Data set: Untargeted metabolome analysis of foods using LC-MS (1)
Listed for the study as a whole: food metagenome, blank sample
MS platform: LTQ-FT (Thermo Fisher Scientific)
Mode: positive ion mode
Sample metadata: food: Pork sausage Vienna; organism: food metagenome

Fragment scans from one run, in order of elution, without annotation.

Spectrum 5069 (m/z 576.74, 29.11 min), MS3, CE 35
++++, over 60%: [523.5234]
+++, 25 to 60%: [564.7029]
++, 5 to 25%: [235.0505,456.5347,471.3391,491.6652,517.4008,534.7349,540.4270,567.6020,569.1057]
+, up to 5%: [365.8839,416.8231,535.5659,543.6129,544.3130]

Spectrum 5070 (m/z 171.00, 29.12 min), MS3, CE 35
++++, over 60%: [143.0266]

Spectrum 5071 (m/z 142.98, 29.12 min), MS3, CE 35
++++, over 60%: [85.9796]
++, 5 to 25%: [74.9055]

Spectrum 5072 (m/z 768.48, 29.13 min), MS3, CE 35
++++, over 60%: [535.2048]
+++, 25 to 60%: [585.3348,735.8865,748.4384]
++, 5 to 25%: [351.3810,361.6754,433.1881,485.2993,568.8736,569.5032,584.5139,612.4218,618.3349,693.6946,698.2791,704.5814,723.6779,736.6185,737.2845,740.5648,741.7213,742.6615]

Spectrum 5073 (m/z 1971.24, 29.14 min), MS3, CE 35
++++, over 60%: [1855.1567,1919.7747,1960.0354,1966.5696]
+++, 25 to 60%: [1772.8228,1903.3318,1932.9385,1948.3274]
++, 5 to 25%: [1719.2993,1774.7986,1812.1702,1830.3560,1840.9626,1850.0618,1874.6807,1888.8604,1905.3547,1933.5569,1955.9160,1961.9841,1965.4058,1967.2766]

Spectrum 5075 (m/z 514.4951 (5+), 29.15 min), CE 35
++++, over 60%: [576.6670]
+++, 25 to 60%: [492.5297,523.6971,1999.4989]
++, 5 to 25%: [249.0173,489.2739,501.3926,568.6285,618.6391,667.8484,735.5834,1871.2709,1883.0973,1896.2379,1933.8912,1936.7966,1951.4269,1961.6158,1964.7932,1982.1345,1986.0188,1996.4690]

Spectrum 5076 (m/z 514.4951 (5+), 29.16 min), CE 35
++++, over 60%: [576.6700]
+++, 25 to 60%: [492.4752,523.5241,1900.6664,1944.4152,1983.3562,1994.3307]
++, 5 to 25%: [397.4562,439.6052,493.2736,501.6182,524.2834,577.4278,601.9293,618.1308,667.6265,1841.7296,1911.5428,1912.4119,1917.1794,1927.7076,1931.9667]

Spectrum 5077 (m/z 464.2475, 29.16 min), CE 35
++++, over 60%: [310.1560]
++, 5 to 25%: [213.1711,349.2755,406.8463,446.1661,454.8662,455.5387]
+, up to 5%: [367.2353]

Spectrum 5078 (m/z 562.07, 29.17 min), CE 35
++++, over 60%: [229.0072,533.1855,545.1794,546.8573]
+++, 25 to 60%: [289.0837,367.2882,408.3320,480.4901,501.1586,511.0822,513.2952,534.7584,543.8705,552.9528]
++, 5 to 25%: [376.2793,399.4463,415.2191,449.2719,463.3845,504.3527,521.2057,545.8940]

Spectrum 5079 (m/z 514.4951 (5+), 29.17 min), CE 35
++++, over 60%: [576.7430,1935.4296,1991.6732]
+++, 25 to 60%: [492.6317,523.6351,1976.2161,1998.1609]
++, 5 to 25%: [461.8069,478.3217,490.3464,501.3914,577.4491,606.5814,611.9254,667.5942,697.7709,1885.7892,1907.4491,1938.0793,1984.6703,1997.4608]
+, up to 5%: [1967.8165]

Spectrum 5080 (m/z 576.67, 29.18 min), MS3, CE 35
++++, over 60%: [483.1653,491.0753,523.6091,540.6127,565.0355]
+++, 25 to 60%: [246.1568,448.0904,486.4691,518.1118,535.0831,564.4251,568.5325]
++, 5 to 25%: [189.9194,226.6307,327.4227,365.4843,397.2866,495.0690,519.4146,524.5253]

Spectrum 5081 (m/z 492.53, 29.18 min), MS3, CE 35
++++, over 60%: [368.4091]
+++, 25 to 60%: [249.1886,478.6497]
++, 5 to 25%: [218.4891,221.2874,359.5066,375.0074,427.9477,470.3688,483.2068,484.1389]
+, up to 5%: [479.2503]

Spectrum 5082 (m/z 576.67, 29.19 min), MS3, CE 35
++++, over 60%: [523.6718]
++, 5 to 25%: [456.1058,465.6030,485.4161,512.3724,517.8967,535.0978,540.3884,558.9031,564.5802,565.4439,567.6656,568.6373]
+, up to 5%: [562.0992]

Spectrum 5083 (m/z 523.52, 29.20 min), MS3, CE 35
++++, over 60%: [491.5872]
++, 5 to 25%: [433.2223]
+, up to 5%: [190.1605]

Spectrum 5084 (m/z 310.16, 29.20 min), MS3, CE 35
++++, over 60%: [213.1064]
+++, 25 to 60%: [194.9539]
++, 5 to 25%: [97.9619,125.9446,295.8158]
+, up to 5%: [116.1133]

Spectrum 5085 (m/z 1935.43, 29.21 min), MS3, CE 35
++++, over 60%: [1842.6873,1895.5078]
+++, 25 to 60%: [1902.2778]
++, 5 to 25%: [1883.1780,1909.9729,1914.8943,1918.8752,1928.3220]

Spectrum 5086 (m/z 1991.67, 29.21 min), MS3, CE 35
++++, over 60%: [1979.9045]
++, 5 to 25%: [1909.5903,1965.8694,1983.1687]
+, up to 5%: [1932.8022,1971.1682]

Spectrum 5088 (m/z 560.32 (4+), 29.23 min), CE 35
++++, over 60%: [657.0996]
+++, 25 to 60%: [479.7015,511.9640,708.5046,1942.6302,1949.1532]
++, 5 to 25%: [269.9588,641.7560,651.1265,705.5694,707.8588,844.7553,1874.8634,1892.4674,1896.9908,1939.7467,1940.5551,1956.8103,1973.9636,1975.3409,1981.7684,1999.1409]

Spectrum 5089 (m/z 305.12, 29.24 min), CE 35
++++, over 60%: [287.1169]
+++, 25 to 60%: [259.1588,277.2139]
++, 5 to 25%: [243.1891,296.1842]
+, up to 5%: [231.1949]

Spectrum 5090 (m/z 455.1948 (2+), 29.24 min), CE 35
++++, over 60%: [402.9011]
+++, 25 to 60%: [446.5137]
++, 5 to 25%: [353.2148,388.7442,389.3892,393.8958,397.8781,437.0794,608.4461,705.2761,804.4250]
+, up to 5%: [353.8185,437.8489]

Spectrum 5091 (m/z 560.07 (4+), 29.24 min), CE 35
++++, over 60%: [657.0339]
+++, 25 to 60%: [511.9004,708.4453]
++, 5 to 25%: [270.1282,479.4814,651.0266,705.4332,844.0728,1962.9967,1994.5284]
+, up to 5%: [447.1993,646.7789,688.5789,1975.4240]

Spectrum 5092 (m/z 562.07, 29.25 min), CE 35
++++, over 60%: [367.3063,407.3713,433.0667,513.3144,532.7173,543.7530]
+++, 25 to 60%: [375.9052,403.8791,415.3604,460.6537,478.4736,505.3349,517.0508,519.0932,525.1802,525.9283,526.5309,541.6523,542.6544,548.2392,550.1163,554.7941]

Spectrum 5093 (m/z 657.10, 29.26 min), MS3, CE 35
++++, over 60%: [569.8550]
+++, 25 to 60%: [540.8893,644.6227,645.4903]
++, 5 to 25%: [619.6843,621.4991]

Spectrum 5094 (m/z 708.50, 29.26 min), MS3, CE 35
++++, over 60%: [669.8961,675.9335]
+++, 25 to 60%: [499.9163,533.3300,655.2048,670.5131]
++, 5 to 25%: [482.4013,662.4144,694.1874]
+, up to 5%: [647.3217,651.0020,691.0252]

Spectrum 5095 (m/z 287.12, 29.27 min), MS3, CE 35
++++, over 60%: [243.1339,259.1155]
++, 5 to 25%: [138.0795,226.0005,231.1006,241.1498,269.1193]

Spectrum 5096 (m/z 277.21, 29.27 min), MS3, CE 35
++++, over 60%: [231.1597,259.0809]
++, 5 to 25%: [110.0326,138.1562,156.0645,210.0998,215.1205]

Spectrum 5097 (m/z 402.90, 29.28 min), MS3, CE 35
++++, over 60%: [388.9315,394.0699]
++, 5 to 25%: [252.1361,274.4695,275.3126,335.3649,345.2524,345.8599,350.2068,353.3791,366.2957,379.7834,385.1280]
+, up to 5%: [302.2630,344.5014]

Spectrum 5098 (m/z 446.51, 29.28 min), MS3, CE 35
++++, over 60%: [379.9232,389.2791,394.2083]
+++, 25 to 60%: [336.2474,345.4824,353.8383,398.2721,437.5977]
++, 5 to 25%: [186.7068,295.6095,358.1892,380.7009,419.4511,428.8270,432.8248,436.3223,438.2833]
+, up to 5%: [435.2290]

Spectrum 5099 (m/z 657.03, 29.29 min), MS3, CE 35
++++, over 60%: [618.7601]
+++, 25 to 60%: [244.8327,557.4311,592.4369]
++, 5 to 25%: [281.9761,452.5560,479.5742,482.3063,525.3553,586.5543,600.0844,614.0534,614.9014,624.9698,632.2272,644.9550]
+, up to 5%: [493.7961]

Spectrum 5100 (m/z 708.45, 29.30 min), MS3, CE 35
++++, over 60%: [624.5774,665.6059,670.2195]
+++, 25 to 60%: [186.9766,611.2420,645.4145,646.8790]
++, 5 to 25%: [408.6968,572.4981,627.3600,631.4604,650.4932]

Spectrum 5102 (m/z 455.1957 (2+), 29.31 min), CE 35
++++, over 60%: [402.8643]
+++, 25 to 60%: [388.8991]
++, 5 to 25%: [353.3408,397.8427,446.2179,446.9627,608.3570,705.3784]
+, up to 5%: [394.1004]

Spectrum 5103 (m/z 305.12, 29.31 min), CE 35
++++, over 60%: [287.1084]
+++, 25 to 60%: [277.1248]
++, 5 to 25%: [231.0822,243.0991,259.0584]

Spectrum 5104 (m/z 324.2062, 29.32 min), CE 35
++++, over 60%: [268.1221]

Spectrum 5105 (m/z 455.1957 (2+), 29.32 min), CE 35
++++, over 60%: [402.6999]
+++, 25 to 60%: [389.0908,403.3966,446.4491]
++, 5 to 25%: [353.6971,397.8889,398.8790,437.4937,438.4223,447.3773,608.3111,705.3008,804.3886]
+, up to 5%: [304.9502,576.3986]

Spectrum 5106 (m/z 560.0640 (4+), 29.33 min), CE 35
++++, over 60%: [1917.5006,1957.7130,1988.5310]
+++, 25 to 60%: [511.7419,657.1703,708.5058,1989.7532]
++, 5 to 25%: [479.4955,651.0928,705.4459,1847.7330,1902.3323,1907.7552,1911.7272,1946.7242,1964.6042,1972.7072,1975.9144]
+, up to 5%: [587.5881,670.4473,688.7409,1932.8801]

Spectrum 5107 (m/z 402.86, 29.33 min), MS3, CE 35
++++, over 60%: [388.7206,394.0275]
+++, 25 to 60%: [345.3101]
++, 5 to 25%: [275.1085,284.1696,302.2356,336.8776,348.2663,353.2220,366.1686,380.1947,385.3195,389.3692,394.8893]
+, up to 5%: [339.0421,372.8086]

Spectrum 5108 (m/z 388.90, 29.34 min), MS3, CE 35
++++, over 60%: [379.9120]
+++, 25 to 60%: [304.1772,331.3528,353.3486]
++, 5 to 25%: [328.3572,366.8421]

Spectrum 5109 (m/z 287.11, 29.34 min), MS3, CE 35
++++, over 60%: [243.1411,259.1561]
++, 5 to 25%: [225.0009,226.0300,231.1345,241.0568,269.0413]

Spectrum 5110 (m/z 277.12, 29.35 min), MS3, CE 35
++++, over 60%: [231.1582,259.0430]
++, 5 to 25%: [110.0214,156.0866,192.0532,210.1514,215.1072]

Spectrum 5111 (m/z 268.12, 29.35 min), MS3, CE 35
++++, over 60%: [212.0559]
++, 5 to 25%: [252.2390]

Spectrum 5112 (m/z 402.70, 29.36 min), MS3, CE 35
++++, over 60%: [388.7225,393.9781]
+++, 25 to 60%: [345.4361]
++, 5 to 25%: [274.2118,275.1518,284.0762,337.0151,350.1935,353.4782,359.1464,379.9238,385.4120,389.3886,394.7347]
+, up to 5%: [313.3125,331.3649,335.4606,348.3179,350.8185]

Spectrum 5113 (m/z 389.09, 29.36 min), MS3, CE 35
++++, over 60%: [353.4461,380.1747]
++, 5 to 25%: [183.1080,295.7628,302.3042,304.1873,344.5454,356.2924,357.6653,366.1147,366.9002,381.0146]
+, up to 5%: [328.0879,369.6329]

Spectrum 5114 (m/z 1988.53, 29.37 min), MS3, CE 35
++++, over 60%: [1947.9246]
+++, 25 to 60%: [1980.1765]
++, 5 to 25%: [1861.4121,1888.5918,1906.3269,1911.2336,1919.4885,1922.5596,1940.0391,1946.3418,1953.2302,1966.5481,1968.7769,1985.4294]
+, up to 5%: [1305.2075,1973.7383]

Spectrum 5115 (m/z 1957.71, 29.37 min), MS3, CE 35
++++, over 60%: [1909.7285]
+++, 25 to 60%: [1846.4080,1938.8469,1943.2034,1949.1479]
++, 5 to 25%: [1795.2966,1834.8005,1867.7900,1873.2258,1906.2249,1915.1067,1925.4143,1929.6770,1932.2578,1933.6018]
+, up to 5%: [1818.0227,1855.1150,1931.1975]

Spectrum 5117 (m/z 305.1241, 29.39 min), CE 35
++++, over 60%: [287.0883]
+++, 25 to 60%: [277.2059]
++, 5 to 25%: [243.2186,259.1592]
+, up to 5%: [231.0725]

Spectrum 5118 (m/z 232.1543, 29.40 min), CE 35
++++, over 60%: [173.0195]
+++, 25 to 60%: [84.8934]

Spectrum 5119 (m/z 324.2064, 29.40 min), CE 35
++++, over 60%: [268.1262]

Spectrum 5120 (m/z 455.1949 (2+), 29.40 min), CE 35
++++, over 60%: [402.8206]
+++, 25 to 60%: [388.9398,446.5359]
++, 5 to 25%: [353.3306,397.8540,437.0963,608.4062,705.2858]
+, up to 5%: [393.8388,706.2128]

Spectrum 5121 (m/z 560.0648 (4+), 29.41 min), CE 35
++++, over 60%: [657.0553]
+++, 25 to 60%: [479.7039,512.0645,708.4599,1871.9274,1914.6420,1999.8324]
++, 5 to 25%: [270.1655,447.2834,551.1155,651.1308,705.5482,844.6956,1844.7449,1893.5432,1927.0641,1966.3025,1968.3757,1976.8131,1984.9734,1986.4974,1988.3204]

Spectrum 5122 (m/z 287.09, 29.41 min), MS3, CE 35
++++, over 60%: [243.1660,259.1126]
+++, 25 to 60%: [241.1715,269.1336]
++, 5 to 25%: [225.1840,226.1248,231.2020]

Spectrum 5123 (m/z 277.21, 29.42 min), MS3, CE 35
++++, over 60%: [231.0851,259.0404]
++, 5 to 25%: [110.0596,156.0930,215.0473]
+, up to 5%: [137.8664,191.8358]

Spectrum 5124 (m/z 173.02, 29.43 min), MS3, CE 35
++++, over 60%: [84.8484]
++, 5 to 25%: [155.0176]
+, up to 5%: [71.0575]

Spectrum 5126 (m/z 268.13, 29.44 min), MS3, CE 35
++++, over 60%: [212.0872]
+, up to 5%: [252.1420]

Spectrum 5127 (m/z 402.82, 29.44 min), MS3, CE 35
++++, over 60%: [388.9443,393.8457]
++, 5 to 25%: [275.1277,283.9868,302.3701,322.3622,331.3286,345.3064,350.2744,353.4503,371.7028,380.0883,394.7957]

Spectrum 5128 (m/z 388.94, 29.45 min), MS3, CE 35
++++, over 60%: [304.2758,331.2586]
+++, 25 to 60%: [295.6176,357.9531,379.9522]
++, 5 to 25%: [283.9858,285.2868,322.4731,353.4016]

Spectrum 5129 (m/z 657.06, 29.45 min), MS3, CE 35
++++, over 60%: [601.0308,612.4830,618.9381,625.0306,641.6562]
+++, 25 to 60%: [469.9630,552.4084,563.8174,567.6244,575.8721,591.9961,592.6718,599.9689,605.3074,605.9153,614.0820,618.1555,621.3181,645.3401]
++, 5 to 25%: [288.4827,461.6081,586.7031]

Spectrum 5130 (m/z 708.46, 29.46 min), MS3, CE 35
++++, over 60%: [657.7051]

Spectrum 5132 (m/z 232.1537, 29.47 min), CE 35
++++, over 60%: [172.9902]
+++, 25 to 60%: [84.8756]
+, up to 5%: [144.0591]

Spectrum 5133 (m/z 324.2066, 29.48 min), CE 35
++++, over 60%: [268.1351]

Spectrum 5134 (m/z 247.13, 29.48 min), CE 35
++++, over 60%: [229.0318]
+++, 25 to 60%: [201.0976,210.8374]
++, 5 to 25%: [182.9286,212.0563]

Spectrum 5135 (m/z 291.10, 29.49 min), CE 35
++++, over 60%: [161.8932]
+++, 25 to 60%: [144.9751,273.0602]
++, 5 to 25%: [245.1877,274.0661]

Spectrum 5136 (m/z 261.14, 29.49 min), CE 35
++++, over 60%: [243.1202]

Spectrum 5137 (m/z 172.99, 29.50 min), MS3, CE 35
++++, over 60%: [84.8841]
++, 5 to 25%: [70.8148,154.4756]
